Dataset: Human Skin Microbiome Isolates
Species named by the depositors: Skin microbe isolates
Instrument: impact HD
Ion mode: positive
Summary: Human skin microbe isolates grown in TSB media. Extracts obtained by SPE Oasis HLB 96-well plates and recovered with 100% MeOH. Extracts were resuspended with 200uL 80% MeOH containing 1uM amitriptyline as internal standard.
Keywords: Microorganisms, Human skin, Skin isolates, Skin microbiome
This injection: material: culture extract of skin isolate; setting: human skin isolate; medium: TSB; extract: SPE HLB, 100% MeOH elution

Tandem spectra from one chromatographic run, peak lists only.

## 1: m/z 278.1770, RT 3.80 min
<ms2>
<pt mz="91.0225" intensity="475"/>
<pt mz="105.0403" intensity="574"/>
<pt mz="117.0420" intensity="685"/>
<pt mz="155.0619" intensity="398"/>
<pt mz="179.0638" intensity="361"/>
<pt mz="191.0656" intensity="999"/>
<pt mz="204.0738" intensity="357"/>
<pt mz="205.0821" intensity="549"/>
<pt mz="218.0912" intensity="690"/>
<pt mz="233.1158" intensity="745"/>
</ms2>

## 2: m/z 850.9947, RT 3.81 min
<ms2>
<pt mz="86.0641" intensity="263"/>
<pt mz="169.1113" intensity="585"/>
<pt mz="183.1283" intensity="351"/>
<pt mz="211.1253" intensity="308"/>
<pt mz="231.1543" intensity="728"/>
<pt mz="338.1247" intensity="499"/>
<pt mz="409.2019" intensity="501"/>
<pt mz="437.1976" intensity="999"/>
<pt mz="441.3020" intensity="524"/>
<pt mz="550.2852" intensity="595"/>
</ms2>

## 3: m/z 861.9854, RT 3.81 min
<ms2>
<pt mz="70.0311" intensity="32"/>
<pt mz="169.1128" intensity="42"/>
<pt mz="409.2049" intensity="32"/>
<pt mz="437.1976" intensity="42"/>
<pt mz="741.9442" intensity="42"/>
<pt mz="812.4536" intensity="49"/>
<pt mz="858.4267" intensity="46"/>
<pt mz="858.9286" intensity="95"/>
<pt mz="859.4342" intensity="61"/>
<pt mz="861.9868" intensity="999"/>
</ms2>

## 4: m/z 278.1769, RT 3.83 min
<ms2>
<pt mz="91.0227" intensity="478"/>
<pt mz="105.0403" intensity="570"/>
<pt mz="117.0420" intensity="674"/>
<pt mz="155.0619" intensity="385"/>
<pt mz="179.0642" intensity="355"/>
<pt mz="191.0655" intensity="999"/>
<pt mz="205.0821" intensity="562"/>
<pt mz="218.0911" intensity="676"/>
<pt mz="233.1158" intensity="791"/>
<pt mz="278.1765" intensity="367"/>
</ms2>

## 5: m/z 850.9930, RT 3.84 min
<ms2>
<pt mz="169.1123" intensity="463"/>
<pt mz="211.1268" intensity="302"/>
<pt mz="231.1529" intensity="626"/>
<pt mz="409.2007" intensity="999"/>
<pt mz="437.1967" intensity="775"/>
<pt mz="441.3013" intensity="304"/>
<pt mz="508.2714" intensity="765"/>
<pt mz="550.2823" intensity="521"/>
<pt mz="607.3353" intensity="288"/>
<pt mz="644.0118" intensity="659"/>
</ms2>

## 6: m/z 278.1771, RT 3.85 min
<ms2>
<pt mz="91.0225" intensity="526"/>
<pt mz="105.0403" intensity="587"/>
<pt mz="117.0418" intensity="695"/>
<pt mz="155.0618" intensity="470"/>
<pt mz="179.0639" intensity="347"/>
<pt mz="191.0653" intensity="999"/>
<pt mz="204.0731" intensity="372"/>
<pt mz="205.0820" intensity="502"/>
<pt mz="218.0904" intensity="633"/>
<pt mz="233.1157" intensity="660"/>
</ms2>

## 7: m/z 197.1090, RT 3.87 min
<ms2>
<pt mz="70.0295" intensity="360"/>
<pt mz="72.0456" intensity="186"/>
<pt mz="98.0300" intensity="527"/>
<pt mz="124.0853" intensity="580"/>
<pt mz="141.1145" intensity="206"/>
<pt mz="153.0439" intensity="170"/>
<pt mz="154.0499" intensity="999"/>
<pt mz="169.1116" intensity="244"/>
<pt mz="195.0924" intensity="116"/>
<pt mz="197.1091" intensity="532"/>
</ms2>

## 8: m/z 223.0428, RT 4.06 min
<ms2>
<pt mz="73.0128" intensity="115"/>
<pt mz="92.9886" intensity="93"/>
<pt mz="130.9745" intensity="198"/>
<pt mz="148.9896" intensity="116"/>
<pt mz="190.9813" intensity="597"/>
<pt mz="196.9576" intensity="100"/>
<pt mz="207.0125" intensity="569"/>
<pt mz="208.0183" intensity="93"/>
<pt mz="208.9929" intensity="999"/>
<pt mz="209.9928" intensity="108"/>
</ms2>

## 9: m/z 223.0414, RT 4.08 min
<ms2>
<pt mz="98.9441" intensity="102"/>
<pt mz="130.9743" intensity="249"/>
<pt mz="148.9900" intensity="132"/>
<pt mz="169.0125" intensity="177"/>
<pt mz="190.9822" intensity="649"/>
<pt mz="207.0134" intensity="503"/>
<pt mz="208.0120" intensity="115"/>
<pt mz="208.9927" intensity="999"/>
<pt mz="209.9893" intensity="103"/>
<pt mz="210.9905" intensity="184"/>
</ms2>

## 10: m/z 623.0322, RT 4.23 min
<ms2>
<pt mz="331.9429" intensity="134"/>
<pt mz="393.9633" intensity="224"/>
<pt mz="413.9700" intensity="143"/>
<pt mz="415.9663" intensity="127"/>
<pt mz="455.9828" intensity="191"/>
<pt mz="475.9894" intensity="208"/>
<pt mz="477.9846" intensity="355"/>
<pt mz="540.0043" intensity="999"/>
<pt mz="558.0149" intensity="321"/>
<pt mz="623.0311" intensity="835"/>
</ms2>

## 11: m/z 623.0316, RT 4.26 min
<ms2>
<pt mz="331.9440" intensity="139"/>
<pt mz="393.9633" intensity="248"/>
<pt mz="413.9703" intensity="139"/>
<pt mz="415.9659" intensity="159"/>
<pt mz="455.9835" intensity="210"/>
<pt mz="475.9901" intensity="244"/>
<pt mz="477.9858" intensity="396"/>
<pt mz="540.0041" intensity="999"/>
<pt mz="558.0154" intensity="343"/>
<pt mz="623.0320" intensity="887"/>
</ms2>

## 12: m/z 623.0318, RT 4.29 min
<ms2>
<pt mz="331.9442" intensity="143"/>
<pt mz="393.9640" intensity="231"/>
<pt mz="413.9713" intensity="153"/>
<pt mz="415.9665" intensity="141"/>
<pt mz="455.9834" intensity="202"/>
<pt mz="475.9894" intensity="229"/>
<pt mz="477.9857" intensity="421"/>
<pt mz="540.0041" intensity="999"/>
<pt mz="558.0147" intensity="326"/>
<pt mz="623.0316" intensity="938"/>
</ms2>

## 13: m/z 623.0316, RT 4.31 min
<ms2>
<pt mz="331.9434" intensity="113"/>
<pt mz="393.9641" intensity="209"/>
<pt mz="413.9716" intensity="155"/>
<pt mz="415.9667" intensity="125"/>
<pt mz="455.9844" intensity="201"/>
<pt mz="475.9897" intensity="206"/>
<pt mz="477.9855" intensity="403"/>
<pt mz="540.0039" intensity="999"/>
<pt mz="558.0153" intensity="330"/>
<pt mz="623.0317" intensity="999"/>
</ms2>

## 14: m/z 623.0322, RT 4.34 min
<ms2>
<pt mz="331.9437" intensity="109"/>
<pt mz="393.9630" intensity="244"/>
<pt mz="413.9708" intensity="132"/>
<pt mz="415.9661" intensity="162"/>
<pt mz="455.9833" intensity="187"/>
<pt mz="475.9899" intensity="234"/>
<pt mz="477.9853" intensity="363"/>
<pt mz="540.0040" intensity="999"/>
<pt mz="558.0145" intensity="341"/>
<pt mz="623.0316" intensity="939"/>
</ms2>

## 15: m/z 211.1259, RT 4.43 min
<ms2>
<pt mz="70.0301" intensity="727"/>
<pt mz="86.0637" intensity="195"/>
<pt mz="98.0297" intensity="936"/>
<pt mz="114.0625" intensity="204"/>
<pt mz="138.1019" intensity="743"/>
<pt mz="153.0412" intensity="289"/>
<pt mz="154.0496" intensity="754"/>
<pt mz="155.1301" intensity="154"/>
<pt mz="183.1289" intensity="397"/>
<pt mz="211.1255" intensity="999"/>
</ms2>

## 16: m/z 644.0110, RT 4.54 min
<ms2>
<pt mz="110.0448" intensity="39"/>
<pt mz="150.9856" intensity="43"/>
<pt mz="167.0603" intensity="58"/>
<pt mz="171.0559" intensity="42"/>
<pt mz="325.1417" intensity="36"/>
<pt mz="437.1871" intensity="999"/>
<pt mz="438.1909" intensity="261"/>
<pt mz="644.0172" intensity="384"/>
</ms2>

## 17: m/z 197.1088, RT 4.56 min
<ms2>
<pt mz="70.0302" intensity="341"/>
<pt mz="72.0478" intensity="231"/>
<pt mz="98.0297" intensity="796"/>
<pt mz="124.0841" intensity="286"/>
<pt mz="141.1121" intensity="134"/>
<pt mz="153.0433" intensity="121"/>
<pt mz="154.0495" intensity="999"/>
<pt mz="169.1109" intensity="395"/>
<pt mz="180.0773" intensity="136"/>
<pt mz="197.1101" intensity="557"/>
</ms2>

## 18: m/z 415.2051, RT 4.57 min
<ms2>
<pt mz="91.0220" intensity="46"/>
<pt mz="92.0251" intensity="18"/>
<pt mz="107.0566" intensity="125"/>
<pt mz="117.0421" intensity="24"/>
<pt mz="119.0577" intensity="999"/>
<pt mz="120.0608" intensity="90"/>
<pt mz="133.0360" intensity="32"/>
<pt mz="135.0538" intensity="124"/>
<pt mz="136.0570" intensity="17"/>
<pt mz="148.9866" intensity="23"/>
</ms2>

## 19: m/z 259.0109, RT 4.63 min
<ms2>
<pt mz="98.9432" intensity="96"/>
<pt mz="100.9602" intensity="59"/>
<pt mz="112.9616" intensity="69"/>
<pt mz="116.9583" intensity="67"/>
<pt mz="130.9753" intensity="999"/>
<pt mz="148.9877" intensity="669"/>
<pt mz="166.9564" intensity="188"/>
<pt mz="166.9998" intensity="357"/>
<pt mz="184.9692" intensity="100"/>
<pt mz="223.0305" intensity="95"/>
</ms2>

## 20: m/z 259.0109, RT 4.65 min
<ms2>
<pt mz="92.9879" intensity="49"/>
<pt mz="98.9450" intensity="46"/>
<pt mz="100.9604" intensity="54"/>
<pt mz="112.9645" intensity="102"/>
<pt mz="130.9755" intensity="999"/>
<pt mz="148.9876" intensity="704"/>
<pt mz="166.9565" intensity="41"/>
<pt mz="167.0007" intensity="353"/>
<pt mz="168.9552" intensity="45"/>
<pt mz="184.9695" intensity="56"/>
</ms2>

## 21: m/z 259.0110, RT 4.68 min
<ms2>
<pt mz="98.9440" intensity="72"/>
<pt mz="100.9590" intensity="56"/>
<pt mz="107.0192" intensity="59"/>
<pt mz="112.9616" intensity="171"/>
<pt mz="130.9753" intensity="999"/>
<pt mz="148.9879" intensity="801"/>
<pt mz="166.9583" intensity="99"/>
<pt mz="167.0008" intensity="419"/>
<pt mz="184.9701" intensity="53"/>
<pt mz="223.0329" intensity="87"/>
</ms2>

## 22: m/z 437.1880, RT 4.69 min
<ms2>
<pt mz="110.0425" intensity="21"/>
<pt mz="130.9744" intensity="29"/>
<pt mz="136.0559" intensity="19"/>
<pt mz="148.9891" intensity="40"/>
<pt mz="303.1083" intensity="140"/>
<pt mz="304.1090" intensity="29"/>
<pt mz="437.1878" intensity="999"/>
</ms2>

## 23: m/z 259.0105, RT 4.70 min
<ms2>
<pt mz="82.9473" intensity="69"/>
<pt mz="86.9411" intensity="49"/>
<pt mz="100.9616" intensity="76"/>
<pt mz="112.9626" intensity="152"/>
<pt mz="130.9756" intensity="999"/>
<pt mz="148.9876" intensity="792"/>
<pt mz="166.9555" intensity="92"/>
<pt mz="167.0002" intensity="328"/>
<pt mz="184.9677" intensity="76"/>
<pt mz="223.0319" intensity="110"/>
</ms2>

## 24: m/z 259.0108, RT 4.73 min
<ms2>
<pt mz="98.9480" intensity="51"/>
<pt mz="112.9604" intensity="51"/>
<pt mz="130.9749" intensity="999"/>
<pt mz="148.9881" intensity="744"/>
<pt mz="166.9555" intensity="154"/>
<pt mz="167.0009" intensity="412"/>
<pt mz="183.0341" intensity="38"/>
<pt mz="184.9680" intensity="144"/>
<pt mz="185.0086" intensity="39"/>
<pt mz="223.0331" intensity="73"/>
</ms2>

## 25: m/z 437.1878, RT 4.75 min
<ms2>
<pt mz="112.9623" intensity="48"/>
<pt mz="130.9763" intensity="74"/>
<pt mz="136.0500" intensity="47"/>
<pt mz="148.9870" intensity="41"/>
<pt mz="183.1273" intensity="53"/>
<pt mz="187.0050" intensity="66"/>
<pt mz="190.9466" intensity="41"/>
<pt mz="205.0194" intensity="56"/>
<pt mz="303.1094" intensity="127"/>
<pt mz="437.1880" intensity="999"/>
</ms2>

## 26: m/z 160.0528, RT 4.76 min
<ms2>
<pt mz="91.0214" intensity="59"/>
<pt mz="92.9897" intensity="115"/>
<pt mz="115.0258" intensity="69"/>
<pt mz="117.0284" intensity="106"/>
<pt mz="130.0391" intensity="999"/>
<pt mz="131.0435" intensity="75"/>
<pt mz="132.0544" intensity="192"/>
<pt mz="143.0486" intensity="181"/>
<pt mz="158.0351" intensity="75"/>
<pt mz="160.0524" intensity="217"/>
</ms2>

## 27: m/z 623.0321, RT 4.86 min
<ms2>
<pt mz="331.9432" intensity="125"/>
<pt mz="393.9630" intensity="245"/>
<pt mz="413.9698" intensity="154"/>
<pt mz="415.9656" intensity="157"/>
<pt mz="455.9826" intensity="183"/>
<pt mz="475.9893" intensity="226"/>
<pt mz="477.9848" intensity="425"/>
<pt mz="540.0040" intensity="999"/>
<pt mz="558.0137" intensity="338"/>
<pt mz="623.0316" intensity="907"/>
</ms2>

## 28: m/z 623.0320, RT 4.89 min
<ms2>
<pt mz="331.9438" intensity="125"/>
<pt mz="393.9637" intensity="243"/>
<pt mz="413.9700" intensity="163"/>
<pt mz="415.9661" intensity="149"/>
<pt mz="455.9825" intensity="223"/>
<pt mz="475.9901" intensity="248"/>
<pt mz="477.9853" intensity="388"/>
<pt mz="540.0042" intensity="999"/>
<pt mz="558.0146" intensity="285"/>
<pt mz="623.0318" intensity="836"/>
</ms2>

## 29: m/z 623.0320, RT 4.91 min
<ms2>
<pt mz="331.9434" intensity="144"/>
<pt mz="393.9633" intensity="229"/>
<pt mz="413.9698" intensity="144"/>
<pt mz="415.9659" intensity="147"/>
<pt mz="455.9825" intensity="216"/>
<pt mz="475.9891" intensity="242"/>
<pt mz="477.9851" intensity="383"/>
<pt mz="540.0039" intensity="999"/>
<pt mz="558.0148" intensity="349"/>
<pt mz="623.0315" intensity="858"/>
</ms2>

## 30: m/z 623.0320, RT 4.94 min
<ms2>
<pt mz="331.9446" intensity="125"/>
<pt mz="393.9628" intensity="211"/>
<pt mz="413.9712" intensity="161"/>
<pt mz="415.9662" intensity="128"/>
<pt mz="455.9829" intensity="186"/>
<pt mz="475.9894" intensity="246"/>
<pt mz="477.9855" intensity="383"/>
<pt mz="540.0037" intensity="999"/>
<pt mz="558.0147" intensity="338"/>
<pt mz="623.0318" intensity="883"/>
</ms2>
